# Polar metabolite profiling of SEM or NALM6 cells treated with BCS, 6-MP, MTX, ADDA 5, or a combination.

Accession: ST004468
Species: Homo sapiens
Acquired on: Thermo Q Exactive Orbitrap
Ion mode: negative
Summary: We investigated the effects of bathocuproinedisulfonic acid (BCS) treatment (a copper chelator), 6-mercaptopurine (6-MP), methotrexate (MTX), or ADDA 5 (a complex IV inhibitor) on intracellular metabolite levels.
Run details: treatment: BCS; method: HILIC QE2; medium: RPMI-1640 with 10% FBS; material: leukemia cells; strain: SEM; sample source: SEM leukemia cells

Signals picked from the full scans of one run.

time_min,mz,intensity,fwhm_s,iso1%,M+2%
6.49,347.044,1.8e5,6,-,-
6.49,261.989,1.5e5,7,-,-
6.49,422.004,1.4e5,15,-,-
6.49,229.036,1.4e5,7,-,-
6.49,241.021,1.3e5,8,-,-
6.51,84.332,4.5e5,10,-,-
6.51,306.971,3.4e5,3,-,-
6.51,275.027,2.2e5,33,-,-
6.51,162.003,2.0e5,9,-,-
6.51,259.046,1.8e5,10,-,-
6.51,228.019,1.7e5,15,-,-
6.51,362.042,1.3e5,7,-,-
6.51,288.041,1.2e5,9,-,-
6.53,394.764,4.2e5,10,-,-
6.54,813.926,6.0e5,41,-,-
6.54,258.977,3.0e5,3,-,-
6.54,171.140,2.4e5,41,-,-
6.54,116.984,1.5e5,32,-,-
6.54,384.962,1.3e5,7,-,-
6.56,257.874,1.6e5,8,-,-
6.56,203.018,2.7e5,31,-,-
6.56,219.176,2.1e5,24,-,-
6.56,196.041,2.0e5,28,-,-
6.56,394.908,1.9e5,9,-,-
6.56,193.009,1.9e5,19,-,-
6.56,348.997,1.2e5,27,-,-
6.56,230.995,1.2e5,4,-,-
6.58,556.025,5.9e5,45,-,-
6.59,316.040,4.7e5,41,-,-
6.59,75.009,3.4e5,31,-,-
6.59,275.001,2.2e5,27,-,-
6.59,87.997,1.7e5,9,-,-
6.59,744.988,1.7e5,7,-,-
6.59,417.950,1.3e5,19,-,-
6.61,151.982,3.9e5,18,-,-
6.61,248.003,2.0e5,16,-,-
6.61,156.014,1.8e5,101,-,-
6.61,140.037,1.7e5,12,-,-
6.61,84.444,1.5e5,9,-,-
6.61,117.036,1.5e5,37,-,-
